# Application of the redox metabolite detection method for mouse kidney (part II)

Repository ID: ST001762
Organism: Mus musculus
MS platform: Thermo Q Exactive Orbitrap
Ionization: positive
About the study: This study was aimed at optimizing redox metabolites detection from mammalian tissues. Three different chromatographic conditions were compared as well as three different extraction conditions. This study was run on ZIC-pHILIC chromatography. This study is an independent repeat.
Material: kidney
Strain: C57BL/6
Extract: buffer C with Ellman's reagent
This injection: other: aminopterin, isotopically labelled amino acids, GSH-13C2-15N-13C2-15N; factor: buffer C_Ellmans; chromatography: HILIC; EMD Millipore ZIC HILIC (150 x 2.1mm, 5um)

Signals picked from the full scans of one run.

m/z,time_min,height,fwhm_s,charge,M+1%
74.096,0.16,8.5e7,21,1,5
74.096,0.49,5.5e7,6,1,0
74.096,0.54,5.4e7,13,-,-
124.087,0.56,1.4e6,6,-,-
74.096,0.66,4.3e7,7,1,0
74.096,0.84,3.4e7,9,-,-
74.096,0.94,3.3e7,6,-,-
74.096,0.99,3.3e7,8,-,-
74.096,1.09,3.1e7,11,-,-
74.096,1.21,2.9e7,6,-,-
74.096,1.26,2.7e7,7,-,-
74.096,1.36,2.4e7,5,-,-
74.096,1.44,2.6e7,13,-,-
912.574,1.71,2.3e6,6,1,58
385.273,1.74,6.3e6,6,1,26
884.543,1.74,6.1e6,6,1,53
812.543,1.74,5.2e6,7,1,54
836.544,1.74,3.5e6,6,1,47
577.519,1.74,2.9e6,6,1,42
784.514,1.74,2.0e6,7,1,41
89.616,1.74,1.8e6,4,-,-
337.273,1.74,1.4e6,7,1,22
790.537,1.79,2.4e6,16,1,68
531.407,1.79,1.9e6,9,1,30
774.541,1.79,1.8e6,13,1,53
766.536,1.81,4.9e6,16,1,47
740.522,1.81,4.6e6,14,1,44
768.552,1.81,4.3e6,22,1,57
764.522,1.81,3.7e6,15,1,45
748.527,1.81,2.4e6,15,1,60
724.527,1.81,1.8e6,17,1,45
772.527,1.81,1.4e6,10,1,49
864.590,1.81,1.4e6,12,1,60
806.569,1.83,2.5e8,14,1,50
792.589,1.83,1.9e8,16,1,50
782.569,1.83,1.0e8,17,-,-
818.605,1.83,2.2e7,16,1,56
834.600,1.83,2.1e7,17,1,53
764.558,1.83,1.7e7,16,1,45
830.569,1.83,1.6e7,14,1,55
832.584,1.83,1.6e7,14,1,51
790.574,1.83,1.3e7,13,1,57
816.589,1.83,1.2e7,14,1,55
89.618,1.83,8.2e6,14,-,-
89.617,1.83,7.4e6,14,-,-
804.554,1.83,6.7e6,14,1,54
88.065,1.83,6.4e6,16,-,-
88.063,1.83,5.4e6,16,-,-
854.568,1.83,4.4e6,13,1,46
89.730,1.83,3.9e6,14,1,7
814.575,1.83,3.6e6,17,1,53
89.728,1.83,3.4e6,13,1,9
88.176,1.83,3.0e6,14,-,-
88.175,1.83,2.6e6,10,-,-
779.577,1.83,2.4e6,19,1,24
84.284,1.83,1.9e6,7,-,-
821.622,1.83,1.8e6,17,-,-
813.616,1.83,1.8e6,20,-,-
828.553,1.83,1.7e6,16,1,50
730.539,1.88,1.6e6,16,1,38
806.648,1.88,1.6e6,16,1,49
792.666,1.88,1.4e6,16,-,-
758.569,1.91,7.9e7,19,1,46
783.572,1.91,4.8e7,16,1,66
760.584,1.91,3.8e7,22,1,48
810.599,1.91,2.5e7,17,1,48
393.285,1.91,1.1e7,12,1,22
780.553,1.91,1.0e7,16,1,55
732.553,1.91,8.2e6,19,1,45
768.589,1.91,7.8e6,17,1,46
756.553,1.91,6.7e6,16,1,45
766.572,1.91,6.0e6,17,1,45
778.574,1.91,5.3e6,16,-,-
820.617,1.91,4.6e6,17,-,-
86.952,1.91,3.1e6,14,-,-
84.285,1.91,2.5e6,14,-,-
86.950,1.91,2.5e6,14,-,-
706.538,1.91,2.3e6,16,1,46
87.063,1.91,1.5e6,16,-,-
701.559,1.93,2.5e7,19,1,44
734.569,1.93,2.4e7,26,1,47
786.600,1.93,1.9e7,20,1,47
442.037,1.93,4.2e6,9,1,18
746.605,1.93,3.2e6,23,1,38
744.589,1.93,3.1e6,19,1,58
421.317,1.93,3.0e6,12,-,-
376.259,1.93,2.2e6,12,1,24
84.283,1.93,2.1e6,12,-,-
470.068,1.93,1.7e6,9,-,-
304.175,1.93,1.4e6,10,-,-
678.469,1.95,1.3e6,13,-,-
650.438,1.98,2.1e6,13,1,44
703.574,2.00,3.8e7,42,1,45
526.293,2.00,6.3e6,14,1,33
449.347,2.00,4.2e6,17,-,-
88.176,2.00,2.4e6,16,-,-
345.274,2.00,1.7e6,12,1,14
580.361,2.00,1.4e6,16,1,36
583.323,2.00,1.4e6,23,1,33
452.373,2.03,4.4e6,16,1,31
502.293,2.03,2.8e6,16,1,33
566.381,2.03,1.4e6,17,1,28
568.340,2.05,1.7e7,14,1,36
448.342,2.05,8.4e6,14,-,-
454.389,2.05,4.6e6,16,1,33
450.358,2.05,2.3e6,12,1,33
552.402,2.05,2.1e6,14,1,38
538.386,2.05,1.8e6,13,-,-
524.371,2.08,1.4e8,16,1,27
522.356,2.08,3.8e7,16,1,29
426.357,2.08,3.0e7,13,1,26
424.342,2.08,1.8e7,16,1,25
544.340,2.08,1.6e7,13,1,31
428.374,2.08,1.2e7,16,1,26
546.356,2.08,3.9e6,16,1,35
480.308,2.08,2.4e6,16,1,27
191.164,2.08,2.4e6,10,-,-
228.195,2.08,2.3e6,20,-,-
472.342,2.08,1.4e6,14,1,46
482.324,2.10,4.0e6,17,1,26
480.345,2.10,1.4e6,15,-,-
520.340,2.12,5.5e7,16,1,28
400.342,2.12,4.4e7,16,1,25
398.326,2.12,1.1e7,16,1,30
454.293,2.12,4.7e6,17,1,28
510.355,2.12,3.8e6,19,1,32
518.322,2.12,3.5e6,19,-,-
508.376,2.12,1.9e6,15,1,24
251.121,2.12,1.7e6,12,-,-
184.073,2.12,1.5e6,20,-,-
240.079,2.12,1.4e6,6,-,-
542.323,2.12,1.4e6,20,-,-
496.339,2.15,3.0e8,17,1,26
238.110,2.15,7.6e6,16,1,22
396.310,2.15,2.8e6,15,1,29
235.090,2.15,2.0e6,16,-,-
252.078,2.15,1.5e6,12,-,-
115.054,2.15,1.4e6,6,-,-
220.088,2.17,3.8e6,13,1,21
238.099,2.20,1.9e9,15,1,14
482.360,2.20,1.1e7,17,1,31
372.310,2.20,9.5e6,17,1,28
239.097,2.20,8.8e6,13,-,-
240.083,2.20,4.2e6,13,-,-
240.086,2.20,3.9e6,10,-,-
241.093,2.20,2.4e6,15,-,-
370.295,2.22,4.2e6,16,1,23
494.324,2.22,3.6e6,17,-,-
115.054,2.22,2.1e6,12,-,-
371.327,2.22,2.0e6,16,-,-
442.352,2.22,1.5e6,20,-,-
125.015,2.24,2.6e7,12,1,8
163.031,2.24,1.5e6,20,-,-
416.337,2.24,1.5e6,19,-,-
368.279,2.27,1.6e6,13,-,-
179.062,2.29,1.1e7,17,1,12
344.279,2.29,3.5e6,13,-,-
300.289,2.29,1.6e6,19,-,-
225.081,2.29,1.4e6,13,-,-
224.083,2.32,4.7e8,12,1,13
207.057,2.32,3.8e7,13,1,13
343.295,2.32,9.1e6,12,1,24
400.115,2.32,5.0e6,9,1,19
222.068,2.32,1.7e6,15,-,-
135.101,2.37,6.1e6,9,1,6
254.094,2.39,6.6e7,19,1,15
253.100,2.39,1.4e7,10,1,8
188.074,2.39,7.2e6,7,-,-
251.085,2.39,4.4e6,12,-,-
362.253,2.39,3.0e6,9,1,21
315.264,2.39,2.7e6,9,1,20
218.138,2.39,2.6e6,6,-,-
333.020,2.39,2.3e6,13,-,-
316.248,2.42,4.9e6,9,1,18
230.138,2.42,4.7e6,7,-,-
174.112,2.42,3.5e6,7,-,-
407.311,2.42,1.8e6,7,-,-
430.126,2.44,1.6e7,7,1,24
223.052,2.44,6.1e6,10,1,15
619.164,2.44,3.0e6,15,1,38
226.143,2.44,2.8e6,6,-,-
639.187,2.44,1.7e6,6,-,-
314.232,2.44,1.7e6,7,-,-
231.170,2.44,1.5e6,9,-,-
416.110,2.46,6.8e7,7,1,19
461.168,2.46,5.3e6,7,1,25
172.097,2.46,3.1e6,6,-,-
216.123,2.46,3.0e6,6,-,-
206.081,2.46,2.6e6,6,-,-
192.159,2.46,2.5e6,6,-,-
131.049,2.46,2.3e6,6,-,-
438.092,2.46,1.9e6,6,-,-
239.148,2.46,1.6e6,6,-,-
461.132,2.46,1.5e6,7,-,-
181.079,2.46,1.5e6,12,-,-
655.182,2.46,1.4e6,6,-,-
360.274,2.46,1.4e6,6,-,-
288.216,2.49,6.5e6,6,1,15
287.232,2.49,4.2e6,7,-,-
285.063,2.49,3.0e6,18,-,-
205.041,2.51,1.5e6,16,1,19
240.078,2.54,1.3e8,18,1,13
74.096,2.54,1.6e7,80,-,-
254.057,2.54,3.2e6,25,-,-
226.099,2.54,2.5e6,13,1,10
209.073,2.54,1.4e6,15,-,-
195.057,2.56,2.8e6,13,1,12
237.105,2.59,2.8e7,19,1,11
195.123,2.59,6.3e6,15,1,11
221.121,2.59,2.9e6,10,-,-
221.125,2.59,1.4e6,15,-,-
221.110,2.63,5.4e8,21,1,13
222.109,2.66,3.4e6,19,-,-
221.102,2.68,4.6e6,19,-,-
221.099,2.68,4.0e6,21,-,-
242.093,2.68,2.5e6,22,1,15
194.081,2.68,1.9e6,19,1,13
252.078,2.68,1.6e6,24,1,19
238.109,2.76,1.4e6,10,-,-
238.063,2.81,1.3e7,21,1,13
269.095,2.83,2.9e6,22,1,13
151.096,2.85,8.9e6,12,1,7
168.123,2.85,3.9e6,12,1,8
256.073,2.85,2.5e6,29,1,12
402.131,2.85,1.7e6,21,1,18
295.168,2.93,1.5e6,21,-,-
260.185,2.95,7.7e6,19,1,15
332.331,2.95,2.4e6,56,-,-
316.211,2.98,8.0e6,21,1,17
180.065,3.00,2.6e6,18,1,10
144.982,3.03,2.1e6,12,-,-
430.126,3.10,5.2e6,29,1,21
366.212,3.10,1.8e6,23,1,19
123.050,3.15,1.8e6,6,-,-
123.055,3.22,3.5e8,13,1,7
124.052,3.22,2.5e6,15,1,11
153.066,3.30,1.3e7,18,1,7
148.043,3.30,1.1e7,18,1,6
477.950,3.30,1.5e6,25,1,17
188.092,3.37,1.4e6,19,-,-
250.093,3.39,1.4e7,16,1,11
246.170,3.39,8.0e6,19,1,13
451.265,3.39,2.5e6,15,1,23
269.095,3.42,1.5e6,22,1,16
233.092,3.42,1.4e6,17,1,14
427.117,3.44,6.3e6,20,1,20
474.009,3.46,1.8e7,13,1,18
466.907,3.49,5.0e6,13,1,18
445.978,3.51,7.6e7,23,1,16
450.933,3.51,5.9e6,14,1,17
226.143,3.51,4.2e6,26,-,-
185.092,3.68,6.8e6,19,1,10
434.935,3.68,4.9e6,68,-,-
816.932,3.68,1.7e6,58,-,-
413.138,3.71,3.1e6,30,1,18
814.934,3.78,7.3e6,58,-,-
232.154,3.87,4.0e7,22,1,12
442.037,3.92,9.9e6,30,1,19
150.112,3.92,1.4e6,19,1,10
414.006,4.09,5.1e8,27,1,17
809.978,4.09,1.5e7,26,1,32
378.968,4.12,2.6e6,27,1,16
74.096,4.14,5.1e6,4,-,-
268.103,4.16,1.1e8,25,1,10
269.100,4.19,1.5e6,23,-,-
172.097,4.24,4.3e6,25,1,9
191.048,4.26,3.0e6,17,1,7
180.086,4.26,2.5e6,39,-,-
190.107,4.26,2.2e6,25,1,10
189.123,4.26,1.6e6,25,1,9
418.961,4.28,1.0e7,58,1,17
815.937,4.28,2.5e6,58,-,-
136.062,4.31,9.2e6,9,-,-
217.118,4.31,3.3e6,19,1,11
139.050,4.31,2.2e6,7,-,-
275.015,4.33,3.9e6,19,-,-
257.113,4.38,1.5e6,19,-,-
220.118,4.40,3.1e7,20,1,10
139.050,4.43,3.6e6,15,1,7
171.076,4.45,1.8e6,26,1,8
136.062,4.55,3.0e7,17,1,6
176.092,4.55,5.1e6,22,1,7
166.086,4.62,1.1e7,6,-,-
158.117,4.67,2.7e6,6,-,-
141.066,4.72,3.0e6,9,-,-
166.073,4.72,2.0e6,22,1,6
166.086,4.77,4.2e7,9,-,-
114.066,4.77,3.7e7,20,1,5
158.117,4.77,1.4e7,7,-,-
218.138,4.79,3.2e7,22,1,10
416.111,4.84,1.3e7,26,1,21
141.066,4.84,4.2e6,10,1,7
212.095,4.87,2.9e6,63,1,8
120.081,4.89,2.1e7,20,1,8
337.031,4.89,1.8e6,57,-,-
166.086,4.91,6.5e7,16,1,10
113.035,4.91,4.1e6,19,1,5
245.076,4.91,2.2e6,17,1,10
158.117,4.96,3.0e7,19,1,8
413.138,4.96,7.9e6,22,1,21
176.113,4.96,5.5e6,20,-,-
130.086,4.96,1.4e6,31,1,8
229.154,4.99,2.0e6,22,1,11
338.087,4.99,1.4e6,23,1,16
302.124,5.06,4.3e6,13,1,13
276.180,5.06,1.8e6,22,1,17
246.110,5.08,1.4e6,19,1,9
427.074,5.11,4.1e6,23,1,17
360.201,5.11,1.8e6,31,-,-
201.052,5.13,3.3e6,35,1,6
138.043,5.13,3.0e6,9,1,7
429.133,5.13,1.7e6,23,-,-
74.096,5.16,7.1e6,83,-,-
255.091,5.16,1.9e6,23,-,-
130.086,5.16,1.7e6,17,-,-
137.040,5.16,1.6e6,16,-,-
137.046,5.21,2.2e8,20,1,6
182.104,5.21,1.6e7,19,1,7
138.043,5.21,3.4e6,12,1,6
273.084,5.23,3.0e6,19,1,10
159.028,5.28,7.5e6,13,-,-
121.072,5.33,3.4e6,6,-,-
159.028,5.38,8.4e6,12,1,6
295.066,5.38,4.5e6,18,1,10
175.002,5.38,2.2e6,22,1,7
268.140,5.45,3.9e6,13,1,13
401.251,5.47,2.4e6,23,1,19
262.164,5.52,1.8e7,22,1,13
145.105,5.52,5.6e6,21,-,-
121.072,5.52,5.5e6,18,1,3
139.119,5.55,1.9e6,10,-,-
298.114,5.55,1.5e6,18,1,15
116.071,5.57,2.7e6,6,-,-
217.068,5.57,1.9e6,16,1,7
144.102,5.60,7.5e7,21,-,-
132.102,5.60,3.7e7,21,1,5
76.076,5.60,1.9e6,6,-,-
86.096,5.62,5.5e6,16,1,5
212.113,5.64,2.1e6,23,-,-
219.170,5.67,2.5e6,13,1,13
124.087,5.67,2.3e6,6,-,-
558.220,5.67,1.6e6,12,1,23
204.111,5.74,1.6e6,22,-,-
84.044,5.77,3.5e6,10,-,-
86.096,5.77,3.0e6,9,-,-
184.058,5.77,1.5e6,23,-,-
130.050,5.79,2.3e7,15,1,5
116.071,5.79,1.2e7,22,1,6
145.049,5.79,9.6e6,22,1,6
76.076,5.79,4.5e6,18,-,-
271.140,5.79,2.4e6,28,1,13
202.119,5.79,1.8e6,20,-,-
162.076,5.82,3.3e8,22,1,7
407.184,5.82,1.4e6,32,-,-
84.044,5.86,3.4e6,13,-,-
472.124,5.86,2.5e6,26,1,21
204.123,5.89,4.5e8,19,1,10
137.046,5.89,7.2e7,28,1,6
269.088,5.89,4.4e7,26,1,11
430.157,5.89,1.7e7,22,1,18
193.155,5.89,1.0e7,13,1,8
291.070,5.89,9.1e6,34,1,13
118.081,5.89,5.5e6,7,-,-
314.145,5.89,3.7e6,28,1,14
118.079,5.89,1.8e6,28,-,-
559.151,5.94,4.1e6,22,1,23
321.202,5.96,1.0e7,13,1,16
307.043,5.96,3.7e6,35,-,-
198.087,6.01,1.8e6,18,-,-
118.082,6.03,8.9e6,12,1,6
235.165,6.06,1.5e8,18,1,11
118.052,6.06,4.0e6,20,-,-
537.169,6.06,2.6e6,18,1,29
130.159,6.08,9.3e6,25,-,-
86.096,6.08,2.4e6,15,-,-
267.133,6.08,1.4e6,9,-,-
118.086,6.13,1.8e9,19,1,0
119.089,6.13,9.6e7,23,1,2
118.082,6.18,1.3e7,15,-,-
118.100,6.18,2.0e6,12,-,-
473.178,6.18,1.9e6,15,1,19
118.096,6.18,1.7e6,16,-,-
118.092,6.21,4.8e6,16,-,-
150.058,6.23,2.3e7,16,1,6
133.032,6.25,3.0e6,16,-,-
156.072,6.25,2.3e6,16,-,-
205.097,6.30,1.3e7,21,1,14
189.087,6.30,1.1e7,13,1,8
188.070,6.30,6.1e6,18,1,13
211.069,6.30,1.8e6,13,1,10
192.050,6.30,1.4e6,35,-,-
234.145,6.30,1.4e6,10,-,-
248.149,6.33,4.6e7,19,1,12
139.058,6.33,2.6e6,6,-,-
74.096,6.35,9.1e6,117,-,-
393.169,6.40,3.6e6,15,1,15
139.050,6.40,3.4e6,9,1,7
339.058,6.45,1.4e6,16,1,10
138.055,6.50,5.8e7,19,1,8
204.044,6.55,1.2e7,80,-,-
